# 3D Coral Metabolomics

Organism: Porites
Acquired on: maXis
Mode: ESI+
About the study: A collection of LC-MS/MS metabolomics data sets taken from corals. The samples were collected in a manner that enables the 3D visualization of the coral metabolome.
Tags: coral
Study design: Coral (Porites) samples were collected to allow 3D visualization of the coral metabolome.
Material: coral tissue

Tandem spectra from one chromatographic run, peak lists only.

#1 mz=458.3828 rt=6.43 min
85.022 (64), 97.098 (54), 123.079 (63), 144.099 (66), 159.059 (61), 194.049 (69), 201.051 (56), 210.850 (58), 222.877 (62), 234.970 (58), 236.148 (64), 250.995 (65), 257.075 (61), 263.086 (75), 296.947 (61), 342.042 (62), 343.217 (75), 366.710 (53), 383.757 (80), 421.186 (61), 443.270 (80), 458.384 (999)

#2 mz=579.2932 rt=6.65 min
80.944 (181), 133.100 (124), 152.031 (165), 155.088 (124), 169.109 (131), 184.071 (129), 199.108 (138), 220.223 (129), 227.094 (131), 265.141 (138), 270.325 (133), 301.139 (999), 302.146 (354), 338.112 (126), 345.130 (131), 372.167 (126), 376.798 (145), 385.261 (126), 398.170 (133), 413.236 (147), 425.051 (124), 481.372 (135)

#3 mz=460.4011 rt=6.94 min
79.058 (152), 90.978 (111), 95.083 (77), 129.065 (69), 140.100 (107), 144.109 (113), 163.078 (69), 174.093 (81), 184.014 (99), 197.074 (75), 206.094 (101), 214.933 (89), 244.869 (101), 270.070 (95), 275.092 (74), 277.855 (68), 305.021 (69), 319.233 (69), 346.993 (72), 347.212 (95), 458.257 (68), 460.399 (999)

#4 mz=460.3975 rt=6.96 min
111.114 (81), 129.069 (70), 137.079 (79), 143.949 (65), 144.097 (129), 163.060 (86), 168.039 (76), 193.107 (76), 200.155 (70), 204.911 (57), 236.141 (67), 241.197 (60), 250.098 (67), 250.796 (64), 273.192 (61), 279.039 (61), 307.155 (63), 359.121 (56), 413.822 (77), 416.408 (81), 419.840 (60), 460.396 (999)

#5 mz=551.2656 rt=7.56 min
155.038 (82), 185.985 (105), 221.139 (98), 253.961 (99), 256.865 (96), 269.034 (81), 304.833 (86), 366.901 (95), 369.290 (107), 399.205 (82), 422.856 (79), 436.261 (119), 460.215 (105), 464.222 (89), 464.808 (78), 522.220 (170), 523.267 (130), 523.306 (78), 533.256 (304), 535.290 (79), 536.218 (89), 551.262 (999)

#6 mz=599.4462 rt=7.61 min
93.070 (142), 94.060 (142), 119.084 (158), 157.085 (158), 164.929 (122), 175.043 (138), 185.132 (127), 267.099 (144), 281.098 (142), 317.930 (138), 326.257 (124), 371.258 (129), 386.186 (142), 404.033 (166), 475.349 (124), 483.312 (142), 505.287 (253), 522.378 (124), 579.245 (171), 597.121 (135), 597.264 (124), 599.452 (999)

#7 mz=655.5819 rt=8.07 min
69.994 (19), 171.115 (28), 198.855 (21), 223.138 (17), 231.056 (24), 236.842 (27), 242.848 (22), 247.854 (20), 282.062 (20), 335.256 (18), 336.243 (25), 337.106 (111), 338.111 (17), 339.140 (19), 339.285 (999), 340.293 (204), 436.237 (19), 461.001 (23), 465.322 (19), 472.290 (19), 525.035 (20), 595.229 (17)

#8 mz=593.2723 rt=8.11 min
165.141 (169), 167.042 (130), 208.128 (143), 208.874 (130), 272.155 (128), 276.237 (117), 285.932 (121), 316.158 (134), 317.099 (114), 343.179 (123), 350.922 (139), 358.703 (114), 418.270 (123), 447.208 (178), 449.201 (136), 449.330 (152), 504.221 (121), 533.247 (172), 533.327 (163), 534.263 (117), 537.029 (123), 593.277 (999)

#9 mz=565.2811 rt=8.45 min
83.085 (176), 97.102 (117), 140.899 (121), 167.042 (121), 209.087 (135), 254.043 (121), 296.910 (131), 310.303 (144), 329.119 (119), 345.152 (121), 351.183 (140), 387.317 (121), 403.215 (137), 451.254 (172), 477.269 (190), 493.247 (121), 497.397 (119), 504.257 (147), 547.270 (266), 548.260 (137), 551.283 (174), 565.282 (999)

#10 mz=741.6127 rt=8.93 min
116.065 (231), 254.826 (196), 258.820 (263), 311.818 (270), 312.781 (460), 314.775 (317), 362.836 (233), 364.822 (375), 365.826 (192), 366.826 (360), 367.780 (591), 369.782 (313), 370.741 (216), 372.736 (270), 380.318 (999), 417.836 (222), 420.786 (196), 423.744 (194), 475.775 (209), 531.759 (235), 599.409 (190), 741.618 (758)

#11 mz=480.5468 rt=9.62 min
123.043 (122), 125.067 (131), 146.814 (95), 163.111 (131), 168.086 (126), 177.085 (162), 184.887 (107), 221.189 (117), 242.284 (117), 253.033 (110), 254.040 (122), 270.313 (162), 280.059 (131), 337.103 (100), 338.111 (114), 379.194 (141), 403.849 (124), 439.236 (117), 445.381 (112), 454.159 (107), 465.202 (129), 480.544 (999)

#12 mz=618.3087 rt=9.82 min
80.962 (129), 117.091 (143), 137.135 (174), 142.939 (251), 144.989 (174), 198.863 (213), 237.115 (129), 243.233 (148), 286.831 (190), 303.142 (124), 327.084 (134), 419.263 (150), 419.376 (152), 421.427 (134), 484.365 (129), 500.483 (138), 521.235 (129), 521.323 (999), 521.400 (171), 522.325 (478), 523.326 (190), 537.287 (127)

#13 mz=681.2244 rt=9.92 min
85.099 (172), 114.890 (149), 164.920 (164), 173.145 (152), 200.854 (178), 272.169 (158), 315.187 (217), 331.146 (166), 338.113 (155), 344.190 (158), 449.239 (161), 468.175 (175), 503.322 (208), 503.365 (226), 504.317 (241), 548.213 (164), 567.130 (202), 623.260 (999), 623.383 (270), 637.350 (164), 663.452 (155), 679.476 (172)

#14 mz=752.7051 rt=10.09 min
185.132 (154), 254.821 (403), 256.818 (178), 370.739 (256), 372.735 (444), 374.732 (210), 383.752 (191), 425.742 (223), 427.737 (388), 428.697 (269), 430.693 (919), 432.694 (999), 434.690 (492), 483.699 (230), 484.734 (271), 486.654 (262), 487.712 (165), 488.651 (418), 490.651 (225), 557.428 (154), 592.709 (147), 749.530 (175)

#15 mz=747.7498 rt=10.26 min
198.858 (299), 254.821 (234), 258.815 (236), 314.779 (262), 367.784 (340), 369.780 (438), 370.741 (280), 371.766 (331), 372.735 (999), 374.733 (312), 376.726 (292), 423.740 (215), 424.821 (210), 425.734 (561), 427.738 (679), 428.695 (500), 429.729 (306), 429.743 (273), 430.693 (362), 432.692 (340), 478.744 (215), 481.709 (340)

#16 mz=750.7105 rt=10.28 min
147.016 (149), 198.862 (158), 258.820 (134), 314.777 (204), 348.209 (145), 372.737 (239), 374.732 (666), 376.732 (234), 427.740 (289), 428.697 (368), 429.742 (166), 430.694 (999), 431.727 (202), 432.689 (510), 434.692 (160), 483.704 (235), 484.747 (164), 485.697 (155), 486.660 (199), 487.692 (151), 530.781 (127), 538.700 (217)

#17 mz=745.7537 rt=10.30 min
254.820 (333), 256.821 (302), 314.779 (290), 316.781 (263), 320.775 (228), 367.784 (288), 369.770 (280), 370.738 (316), 371.771 (314), 372.738 (999), 374.735 (592), 376.731 (288), 422.780 (268), 424.779 (338), 425.743 (568), 428.700 (292), 429.735 (263), 430.696 (620), 475.780 (249), 477.796 (242), 480.746 (503), 533.747 (259)

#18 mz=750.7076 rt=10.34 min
196.863 (187), 198.861 (133), 254.822 (238), 256.822 (251), 314.787 (147), 369.777 (169), 372.738 (358), 374.731 (361), 376.738 (138), 376.799 (134), 378.721 (140), 427.734 (596), 428.698 (334), 429.736 (183), 430.697 (999), 432.693 (843), 434.689 (154), 482.529 (138), 482.743 (214), 485.691 (332), 486.663 (164), 487.701 (165)

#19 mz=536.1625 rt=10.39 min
87.973 (367), 105.020 (390), 162.984 (372), 167.054 (721), 186.014 (287), 224.092 (363), 230.291 (291), 232.105 (296), 239.096 (287), 281.293 (394), 282.054 (363), 282.271 (538), 284.297 (296), 299.061 (999), 299.131 (340), 300.057 (573), 301.059 (640), 330.963 (278), 344.970 (546), 359.028 (412), 381.170 (282), 415.042 (448)

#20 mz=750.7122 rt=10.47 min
164.179 (108), 254.825 (131), 256.820 (137), 258.814 (172), 369.775 (107), 370.739 (206), 371.782 (192), 372.740 (160), 374.732 (633), 376.734 (206), 425.744 (305), 427.737 (151), 428.696 (294), 429.730 (366), 430.695 (999), 432.695 (843), 434.691 (203), 481.719 (145), 485.695 (285), 486.654 (201), 488.657 (247), 538.707 (150)

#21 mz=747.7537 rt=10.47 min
254.819 (276), 258.816 (267), 312.790 (200), 314.781 (202), 367.788 (243), 369.781 (206), 370.736 (237), 372.738 (549), 374.736 (473), 376.731 (298), 424.775 (235), 425.743 (265), 427.734 (519), 428.702 (999), 429.737 (232), 430.696 (601), 432.690 (321), 434.693 (228), 478.743 (200), 483.701 (224), 533.731 (228), 535.734 (200)

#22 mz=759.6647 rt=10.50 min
196.858 (170), 198.861 (204), 254.824 (231), 256.820 (512), 258.814 (242), 312.780 (191), 372.741 (190), 374.736 (350), 376.741 (138), 428.699 (171), 430.696 (376), 432.689 (330), 434.692 (377), 436.693 (196), 488.659 (628), 490.655 (999), 492.651 (377), 494.651 (172), 544.612 (130), 546.617 (401), 548.615 (376), 550.608 (173)

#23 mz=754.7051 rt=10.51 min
198.859 (168), 254.825 (203), 256.823 (138), 258.813 (197), 312.790 (130), 372.737 (213), 374.735 (259), 376.733 (161), 428.699 (133), 429.734 (146), 430.698 (703), 432.692 (999), 434.691 (462), 483.700 (133), 485.697 (260), 486.658 (405), 487.690 (160), 488.658 (596), 489.697 (200), 490.656 (628), 492.651 (200), 544.622 (215)

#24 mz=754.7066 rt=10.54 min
198.858 (193), 254.820 (302), 256.813 (178), 372.729 (240), 374.732 (394), 376.729 (372), 416.914 (152), 428.699 (165), 430.696 (962), 430.749 (188), 432.694 (999), 434.688 (590), 436.692 (195), 483.698 (212), 485.695 (460), 486.661 (488), 487.695 (477), 488.654 (978), 489.705 (171), 490.653 (622), 492.661 (199), 544.632 (227)

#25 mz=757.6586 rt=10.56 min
80.946 (146), 134.959 (140), 196.857 (152), 254.824 (154), 258.814 (193), 372.742 (347), 374.731 (291), 428.697 (394), 430.688 (347), 432.691 (671), 434.685 (367), 436.682 (144), 436.792 (166), 488.653 (849), 489.695 (180), 490.653 (999), 543.661 (150), 544.628 (222), 545.647 (273), 546.605 (484), 548.616 (306), 587.537 (189)

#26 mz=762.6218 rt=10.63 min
254.825 (321), 256.817 (560), 281.292 (145), 316.773 (133), 372.736 (157), 374.731 (255), 428.696 (150), 430.699 (314), 432.698 (686), 434.689 (143), 436.690 (152), 438.691 (232), 446.671 (152), 450.747 (141), 488.654 (300), 490.654 (564), 492.651 (376), 546.614 (318), 548.611 (999), 550.607 (220), 587.549 (133), 606.562 (131)

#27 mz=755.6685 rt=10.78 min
256.823 (138), 279.960 (140), 314.774 (146), 370.739 (173), 372.742 (380), 374.734 (234), 376.736 (149), 425.723 (133), 428.700 (159), 429.736 (147), 430.696 (571), 432.695 (846), 434.692 (474), 483.694 (142), 485.697 (175), 486.658 (313), 487.695 (131), 488.656 (999), 490.654 (820), 541.665 (182), 544.620 (370), 546.613 (205)

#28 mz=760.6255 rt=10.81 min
256.816 (408), 312.773 (159), 314.781 (220), 370.738 (185), 372.739 (371), 376.718 (202), 387.751 (188), 428.702 (339), 430.699 (406), 432.694 (430), 434.689 (265), 436.690 (163), 438.688 (241), 486.658 (218), 488.655 (520), 490.651 (999), 492.651 (447), 546.618 (520), 548.613 (691), 550.610 (428), 604.576 (259), 604.610 (173)

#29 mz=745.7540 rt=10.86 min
256.816 (185), 314.772 (220), 316.772 (198), 332.784 (238), 365.777 (325), 367.782 (514), 369.775 (659), 370.738 (356), 371.773 (214), 372.734 (349), 374.729 (294), 376.727 (291), 420.791 (205), 422.783 (380), 423.740 (416), 425.743 (654), 427.737 (374), 428.696 (999), 430.695 (383), 431.745 (198), 481.703 (207), 483.684 (180)

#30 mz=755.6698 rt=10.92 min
196.867 (345), 254.822 (157), 256.819 (409), 258.815 (161), 314.781 (208), 316.777 (189), 370.730 (296), 372.737 (196), 374.736 (303), 376.729 (225), 378.730 (152), 428.704 (174), 430.697 (505), 432.692 (891), 434.691 (531), 436.689 (396), 485.695 (174), 486.657 (269), 488.654 (825), 490.652 (999), 544.633 (189), 546.610 (259)

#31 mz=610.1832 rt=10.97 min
147.062 (112), 149.043 (349), 167.053 (349), 221.083 (172), 239.093 (445), 241.094 (116), 256.819 (159), 266.994 (117), 268.982 (165), 281.048 (119), 285.009 (589), 286.008 (116), 299.060 (530), 300.056 (260), 301.063 (177), 310.308 (120), 355.067 (999), 356.069 (298), 357.069 (168), 400.985 (126), 418.991 (172), 607.499 (121)

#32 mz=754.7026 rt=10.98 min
254.824 (220), 256.822 (124), 316.764 (167), 370.739 (252), 372.740 (283), 374.733 (270), 376.726 (169), 428.701 (244), 429.734 (139), 430.693 (636), 430.774 (118), 431.729 (142), 432.691 (938), 434.692 (441), 436.688 (227), 483.700 (190), 485.699 (204), 486.655 (247), 487.690 (268), 488.652 (999), 490.651 (489), 544.615 (310)

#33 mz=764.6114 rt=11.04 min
196.865 (190), 198.857 (239), 215.140 (197), 256.815 (435), 258.819 (194), 372.735 (335), 374.726 (182), 376.712 (187), 428.695 (236), 430.696 (274), 432.691 (594), 434.689 (328), 486.654 (199), 488.655 (384), 490.656 (342), 494.717 (187), 546.607 (269), 548.608 (999), 550.602 (573), 552.606 (363), 606.570 (295), 608.576 (304)

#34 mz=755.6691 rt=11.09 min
198.863 (119), 254.820 (349), 256.822 (292), 314.776 (123), 370.739 (176), 372.732 (216), 374.733 (115), 376.733 (158), 378.737 (113), 425.736 (118), 427.731 (123), 430.693 (604), 432.692 (550), 434.685 (520), 436.687 (259), 486.663 (486), 488.656 (999), 488.803 (123), 490.652 (865), 495.262 (109), 544.616 (155), 546.611 (311)

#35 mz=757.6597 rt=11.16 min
97.077 (169), 254.823 (315), 256.817 (294), 314.771 (359), 370.749 (240), 374.728 (234), 376.727 (154), 388.701 (186), 428.693 (267), 430.694 (544), 432.687 (519), 434.688 (701), 436.685 (273), 485.701 (181), 486.659 (159), 487.682 (177), 488.654 (999), 544.614 (236), 545.649 (223), 546.611 (450), 548.610 (365), 607.396 (171)

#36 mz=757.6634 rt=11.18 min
195.091 (142), 196.860 (132), 198.856 (213), 254.820 (178), 256.823 (361), 314.781 (174), 370.741 (270), 374.729 (160), 376.725 (168), 422.512 (154), 428.701 (316), 430.692 (306), 432.693 (383), 434.688 (639), 436.679 (251), 438.748 (136), 488.651 (999), 489.691 (144), 543.646 (166), 544.620 (186), 546.614 (693), 548.608 (365)

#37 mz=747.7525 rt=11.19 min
125.129 (140), 196.863 (179), 254.825 (180), 256.820 (322), 314.773 (149), 367.775 (188), 369.779 (259), 370.744 (439), 371.775 (236), 372.738 (999), 374.734 (372), 376.725 (229), 425.735 (400), 427.739 (551), 428.698 (547), 429.733 (327), 430.692 (975), 432.695 (208), 434.689 (166), 483.701 (158), 485.692 (190), 486.658 (199)

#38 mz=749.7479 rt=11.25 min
254.821 (282), 256.829 (303), 314.783 (196), 369.771 (162), 370.738 (202), 372.738 (690), 373.771 (170), 374.732 (646), 376.729 (381), 382.014 (162), 425.742 (202), 427.734 (448), 428.702 (374), 429.732 (231), 430.697 (999), 432.690 (526), 434.687 (168), 478.740 (244), 483.698 (547), 486.656 (393), 488.652 (238), 575.300 (162)

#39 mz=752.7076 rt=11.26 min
198.861 (228), 254.823 (248), 256.820 (158), 312.780 (200), 314.773 (155), 345.134 (138), 372.735 (260), 374.734 (465), 376.733 (379), 378.719 (142), 427.740 (364), 428.697 (228), 430.694 (999), 430.768 (144), 432.693 (686), 434.690 (477), 482.753 (144), 485.695 (346), 486.660 (329), 487.692 (160), 488.655 (600), 489.682 (197)

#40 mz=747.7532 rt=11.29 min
196.866 (143), 198.856 (153), 254.821 (183), 256.817 (182), 316.771 (144), 369.775 (179), 370.738 (388), 371.775 (121), 372.735 (627), 374.733 (683), 376.730 (234), 423.739 (167), 425.736 (167), 427.734 (292), 428.694 (444), 429.730 (180), 430.694 (999), 432.690 (185), 480.740 (149), 481.701 (141), 482.741 (147), 483.698 (122)

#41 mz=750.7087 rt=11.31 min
372.736 (323), 374.738 (404), 425.731 (228), 427.735 (247), 428.699 (592), 430.694 (999), 432.689 (356), 434.685 (304), 480.717 (233), 481.698 (323), 482.742 (483), 483.696 (758), 485.697 (676), 486.657 (372), 487.685 (307), 488.650 (353), 536.704 (377), 537.730 (263), 538.703 (426), 539.661 (394), 540.694 (524), 541.655 (263)

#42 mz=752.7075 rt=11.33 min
202.055 (99), 254.819 (131), 256.817 (212), 370.740 (162), 372.743 (176), 374.730 (222), 376.728 (231), 427.737 (104), 428.697 (364), 429.741 (142), 430.694 (924), 432.694 (999), 434.693 (252), 482.751 (140), 483.696 (214), 484.745 (108), 485.693 (168), 486.656 (361), 487.683 (201), 488.654 (394), 490.651 (247), 540.696 (114)

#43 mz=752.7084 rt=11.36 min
108.088 (164), 138.910 (222), 140.896 (259), 204.994 (162), 256.819 (340), 370.744 (220), 372.737 (205), 374.737 (253), 376.730 (321), 428.696 (425), 429.732 (228), 430.697 (929), 431.728 (228), 432.690 (999), 434.690 (605), 436.682 (214), 485.688 (209), 486.656 (303), 487.690 (303), 488.657 (541), 538.232 (164), 538.697 (160)

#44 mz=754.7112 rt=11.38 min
196.864 (180), 198.859 (194), 254.821 (455), 256.821 (372), 374.740 (258), 376.739 (151), 428.703 (263), 430.697 (467), 431.730 (178), 432.694 (999), 434.692 (345), 450.344 (141), 483.705 (147), 485.696 (248), 486.657 (436), 488.656 (881), 489.699 (157), 490.652 (573), 492.659 (341), 544.616 (298), 546.608 (188), 751.462 (155)

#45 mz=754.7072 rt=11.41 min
198.858 (160), 254.824 (272), 258.820 (129), 370.741 (212), 372.745 (131), 376.730 (142), 427.742 (160), 428.697 (349), 429.745 (160), 430.696 (486), 432.696 (633), 434.690 (778), 436.687 (142), 485.700 (125), 486.658 (261), 488.652 (999), 489.695 (163), 490.652 (240), 492.652 (134), 541.657 (152), 544.616 (156), 546.613 (134)

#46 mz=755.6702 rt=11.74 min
196.868 (242), 254.824 (455), 256.817 (234), 260.808 (223), 370.741 (210), 372.739 (332), 374.736 (253), 376.730 (400), 428.709 (313), 429.726 (256), 430.699 (572), 432.694 (999), 434.692 (569), 436.686 (463), 485.702 (321), 486.658 (702), 487.684 (250), 488.654 (923), 490.653 (789), 492.654 (757), 541.649 (234), 546.619 (212)

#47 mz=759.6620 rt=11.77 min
175.141 (126), 254.824 (264), 256.816 (188), 314.779 (242), 316.772 (167), 370.743 (237), 372.730 (297), 376.732 (196), 428.701 (363), 430.696 (493), 432.696 (534), 434.690 (244), 486.667 (307), 488.389 (130), 488.653 (599), 490.655 (588), 492.650 (390), 544.627 (149), 546.614 (999), 548.608 (555), 550.603 (380), 602.572 (142)

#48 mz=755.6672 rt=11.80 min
196.862 (155), 198.862 (114), 254.825 (257), 256.819 (346), 258.819 (194), 312.776 (113), 372.737 (187), 374.736 (144), 428.700 (143), 430.695 (469), 432.694 (887), 434.692 (702), 436.688 (164), 485.685 (125), 486.656 (293), 487.689 (170), 488.651 (999), 490.654 (643), 492.652 (460), 543.645 (129), 544.618 (141), 546.612 (167)

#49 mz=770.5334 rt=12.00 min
198.860 (208), 254.825 (387), 256.819 (999), 260.811 (301), 312.779 (186), 314.770 (225), 372.741 (541), 428.700 (262), 430.695 (450), 432.692 (629), 434.690 (184), 488.657 (201), 544.615 (206), 546.597 (316), 548.608 (282), 550.611 (223), 552.601 (299), 606.578 (184), 608.567 (198), 610.563 (255), 662.534 (223), 666.520 (203)

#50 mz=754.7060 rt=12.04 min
198.856 (255), 254.818 (219), 256.818 (280), 258.811 (190), 370.745 (253), 372.736 (366), 374.733 (393), 376.726 (192), 428.701 (518), 429.733 (201), 430.697 (786), 431.743 (217), 432.693 (859), 434.691 (414), 436.691 (373), 486.655 (712), 487.692 (249), 488.654 (999), 490.653 (723), 541.646 (237), 544.618 (183), 546.615 (312)

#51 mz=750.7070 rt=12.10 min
82.949 (154), 196.861 (172), 198.861 (250), 253.761 (170), 256.814 (208), 316.773 (201), 355.986 (177), 372.736 (568), 374.730 (309), 376.728 (311), 425.736 (201), 427.736 (183), 428.698 (666), 429.741 (212), 430.696 (999), 432.692 (534), 434.691 (465), 480.741 (163), 481.700 (221), 483.695 (188), 486.653 (266), 488.656 (476)

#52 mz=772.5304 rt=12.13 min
198.859 (328), 254.823 (999), 256.819 (794), 258.820 (350), 312.777 (246), 314.778 (476), 316.776 (407), 370.739 (444), 372.736 (738), 374.734 (362), 376.725 (269), 425.749 (228), 428.702 (608), 430.696 (719), 432.693 (601), 434.693 (287), 436.688 (262), 452.754 (246), 486.665 (400), 546.613 (237), 548.609 (273), 608.561 (234)

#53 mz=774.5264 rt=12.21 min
180.063 (220), 196.863 (318), 254.821 (999), 256.817 (478), 258.811 (380), 314.777 (304), 370.748 (223), 372.731 (301), 374.735 (709), 428.700 (301), 430.693 (369), 432.691 (489), 438.694 (266), 483.698 (239), 488.650 (367), 490.650 (399), 548.611 (329), 552.602 (263), 604.579 (290), 610.563 (258), 664.538 (236), 668.510 (223)

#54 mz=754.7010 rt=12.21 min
87.976 (149), 147.013 (139), 176.118 (139), 236.135 (143), 254.823 (178), 312.779 (180), 370.745 (344), 372.733 (330), 372.791 (139), 374.729 (208), 376.733 (340), 428.698 (384), 430.695 (441), 430.868 (141), 431.741 (227), 432.692 (999), 434.689 (304), 436.691 (143), 486.654 (522), 490.652 (474), 541.660 (180), 546.610 (141)

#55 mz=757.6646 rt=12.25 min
196.867 (406), 198.860 (999), 254.827 (725), 256.814 (558), 258.812 (614), 312.783 (563), 314.773 (593), 372.740 (568), 430.701 (502), 432.698 (827), 434.695 (654), 477.268 (365), 485.687 (446), 486.654 (482), 488.656 (928), 489.688 (390), 543.653 (360), 544.630 (451), 546.610 (700), 548.606 (599), 550.611 (599), 559.519 (365)

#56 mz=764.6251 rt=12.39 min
165.091 (349), 230.146 (189), 254.826 (253), 256.820 (488), 258.823 (178), 314.777 (206), 370.746 (255), 386.708 (280), 428.703 (284), 430.698 (999), 432.700 (473), 434.719 (282), 486.656 (262), 488.652 (333), 490.651 (222), 492.650 (360), 546.617 (400), 548.616 (506), 550.612 (282), 552.605 (362), 604.566 (349), 606.570 (244)

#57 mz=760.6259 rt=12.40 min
162.053 (145), 196.870 (235), 256.823 (458), 314.782 (213), 316.777 (195), 370.748 (155), 372.740 (215), 374.741 (215), 376.732 (221), 395.052 (139), 428.702 (221), 430.703 (396), 432.691 (288), 434.696 (185), 436.686 (165), 486.655 (207), 488.658 (283), 490.653 (999), 544.612 (193), 546.613 (756), 548.612 (746), 550.614 (452)

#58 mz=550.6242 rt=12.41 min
110.104 (74), 140.899 (78), 147.012 (88), 167.042 (90), 196.869 (101), 198.864 (101), 200.077 (90), 225.011 (93), 233.080 (96), 254.053 (74), 254.830 (70), 256.823 (150), 258.074 (82), 258.812 (82), 286.888 (82), 294.954 (70), 296.137 (83), 314.788 (83), 389.939 (96), 470.182 (77), 548.342 (80), 550.628 (999)

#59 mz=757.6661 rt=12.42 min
51.916 (144), 254.825 (124), 256.818 (360), 258.822 (144), 312.789 (152), 360.895 (138), 370.743 (142), 372.736 (178), 374.732 (152), 428.698 (210), 430.696 (192), 432.693 (509), 434.692 (438), 486.660 (268), 488.659 (653), 490.651 (999), 544.617 (194), 546.609 (398), 546.761 (156), 547.659 (132), 548.612 (516), 635.043 (154)

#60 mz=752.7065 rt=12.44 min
117.088 (142), 217.077 (214), 254.822 (269), 256.815 (384), 258.818 (138), 314.770 (198), 317.228 (142), 370.738 (194), 374.734 (269), 428.691 (334), 429.735 (394), 430.692 (649), 431.726 (162), 432.693 (999), 434.687 (427), 475.197 (138), 483.694 (249), 485.694 (245), 486.656 (192), 487.695 (168), 488.654 (540), 490.655 (441)

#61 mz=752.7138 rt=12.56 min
111.112 (178), 196.856 (227), 254.823 (331), 256.819 (219), 370.745 (298), 372.746 (252), 374.732 (589), 376.721 (181), 427.742 (171), 428.699 (278), 430.696 (680), 431.726 (184), 432.694 (731), 434.691 (415), 437.211 (181), 483.691 (186), 485.695 (275), 485.723 (196), 486.651 (290), 487.697 (204), 488.655 (999), 490.655 (456)

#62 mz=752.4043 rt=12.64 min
254.822 (433), 258.818 (155), 276.882 (167), 277.150 (142), 370.740 (412), 372.740 (217), 374.736 (274), 376.735 (328), 428.696 (301), 430.694 (520), 432.693 (479), 434.691 (627), 434.742 (182), 483.696 (316), 486.658 (301), 487.694 (167), 488.653 (424), 490.653 (305), 709.384 (999), 710.400 (424), 711.372 (633), 712.379 (305)

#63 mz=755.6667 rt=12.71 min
196.863 (296), 206.084 (160), 254.822 (166), 256.822 (210), 370.732 (238), 374.731 (340), 428.692 (192), 430.690 (354), 432.693 (594), 434.686 (456), 436.723 (160), 485.692 (169), 486.651 (328), 488.660 (999), 490.651 (781), 492.659 (338), 544.615 (213), 546.605 (432), 548.601 (227), 710.390 (166), 711.370 (488), 712.374 (393)
